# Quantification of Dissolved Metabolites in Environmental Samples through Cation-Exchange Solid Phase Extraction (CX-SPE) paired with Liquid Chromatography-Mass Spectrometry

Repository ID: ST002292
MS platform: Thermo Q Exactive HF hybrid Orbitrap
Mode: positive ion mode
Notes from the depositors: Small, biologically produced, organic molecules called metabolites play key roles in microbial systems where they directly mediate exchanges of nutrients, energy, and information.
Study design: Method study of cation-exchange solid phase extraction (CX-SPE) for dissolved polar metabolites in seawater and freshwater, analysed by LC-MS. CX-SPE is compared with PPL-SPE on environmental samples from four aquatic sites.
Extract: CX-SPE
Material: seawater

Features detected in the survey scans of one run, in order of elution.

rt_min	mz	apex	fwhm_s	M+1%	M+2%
10.00	146.093	4.5e4	14	-	-
10.00	133.061	2.5e4	27	-	-
10.00	157.170	2.4e4	74	-	-
10.00	131.163	2.1e4	46	-	-
10.00	407.050	1.7e4	28	-	-
10.00	167.154	1.7e4	13	-	-
10.00	127.062	1.5e4	14	-	-
10.00	140.071	1.5e4	21	-	-
10.02	175.098	1.9e4	18	-	-
10.02	141.102	1.7e4	23	-	-
10.02	140.107	1.6e4	7	-	-
10.03	135.048	2.7e4	11	-	-
10.03	148.112	1.8e4	9	-	-
10.03	142.123	1.7e4	26	-	-
10.05	160.133	4.3e4	14	-	-
10.05	242.223	2.7e4	36	-	-
10.05	139.098	1.8e4	13	-	-
10.05	243.150	1.5e4	8	-	-
10.05	233.150	1.4e4	11	-	-
10.06	108.081	2.0e4	47	-	-
10.06	398.000	1.8e4	8	-	-
10.06	421.174	1.7e4	16	-	-
10.06	97.065	1.7e4	26	-	-
10.06	401.207	1.4e4	7	-	-
10.08	128.057	4.9e4	12	-	-
10.08	275.992	4.7e4	10	-	-
10.08	224.113	2.9e4	11	-	-
10.08	185.092	2.0e4	10	-	-
10.08	164.030	2.0e4	11	-	-
10.08	540.231	2.0e4	19	-	-
10.10	102.055	5.3e4	15	-	-
10.10	487.080	2.9e4	13	-	-
10.10	209.103	2.8e4	15	-	-
10.10	217.089	1.8e4	33	-	-
10.10	505.221	1.8e4	8	-	-
10.10	198.186	1.7e4	14	-	-
10.10	157.134	1.5e4	13	-	-
10.11	100.051	2.5e4	31	-	-
10.11	149.060	2.2e4	8	-	-
10.11	397.398	1.8e4	12	-	-
10.11	93.035	1.7e4	24	-	-
10.11	115.051	1.7e4	11	-	-
10.11	515.988	1.6e4	28	-	-
10.13	156.052	7.2e4	9	-	-
10.13	448.194	2.8e4	69	-	-
10.13	536.166	1.8e4	11	-	-
10.13	230.150	1.6e4	15	-	-
10.13	185.129	1.6e4	37	-	-
10.15	156.102	3.6e4	13	-	-
10.15	178.034	3.2e4	10	-	-
10.15	353.207	2.2e4	52	-	-
10.15	273.147	2.0e4	37	-	-
10.15	229.073	1.6e4	26	-	-
10.15	147.984	1.5e4	9	-	-
10.15	152.071	1.4e4	19	-	-
10.16	539.228	6.3e4	115	-	-
10.16	316.188	2.5e4	67	-	-
10.16	85.052	1.6e4	14	-	-
10.16	136.994	1.4e4	18	-	-
10.18	195.088	1.6e4	11	-	-
10.18	561.083	1.6e4	23	-	-
10.21	105.045	8.8e4	16	-	-
10.21	239.026	6.7e4	12	-	-
10.21	532.721	2.4e4	93	-	-
10.21	275.104	2.0e4	9	-	-
10.21	371.092	2.0e4	37	-	-
10.21	261.121	1.9e4	40	-	-
10.21	506.039	1.6e4	12	-	-
10.21	412.993	1.5e4	7	-	-
10.21	148.112	1.4e4	13	-	-
10.21	153.102	1.4e4	10	-	-
10.22	475.705	3.2e4	18	-	-
10.22	430.023	2.7e4	61	-	-
10.22	159.113	2.1e4	16	-	-
10.22	131.051	1.7e4	8	-	-
10.22	67.030	1.6e4	12	-	-
10.22	77.039	1.5e4	8	-	-
10.22	112.039	1.5e4	8	-	-
10.24	129.041	2.6e4	12	-	-
10.24	150.092	1.7e4	45	-	-
10.24	109.102	1.7e4	21	-	-
10.24	576.193	1.6e4	5	-	-
10.24	100.051	1.4e4	6	-	-
10.26	158.093	3.6e4	11	-	-
10.26	302.306	1.8e4	20	-	-
10.26	157.134	1.5e4	5	-	-
10.26	113.046	1.5e4	10	-	-
10.27	132.043	3.4e4	12	-	-
10.27	180.045	2.7e4	75	-	-
10.27	596.187	2.0e4	8	-	-
10.27	227.445	1.9e4	16	-	-
10.27	82.049	1.4e4	8	-	-
10.29	152.029	6.8e4	12	-	-
10.29	385.099	4.8e4	12	-	-
10.29	106.053	4.8e4	7	-	-
10.29	469.705	3.5e4	45	-	-
10.29	140.057	2.8e4	165	-	-
10.29	128.071	2.6e4	37	-	-
10.29	171.074	1.8e4	8	-	-
10.29	186.222	1.7e4	14	-	-
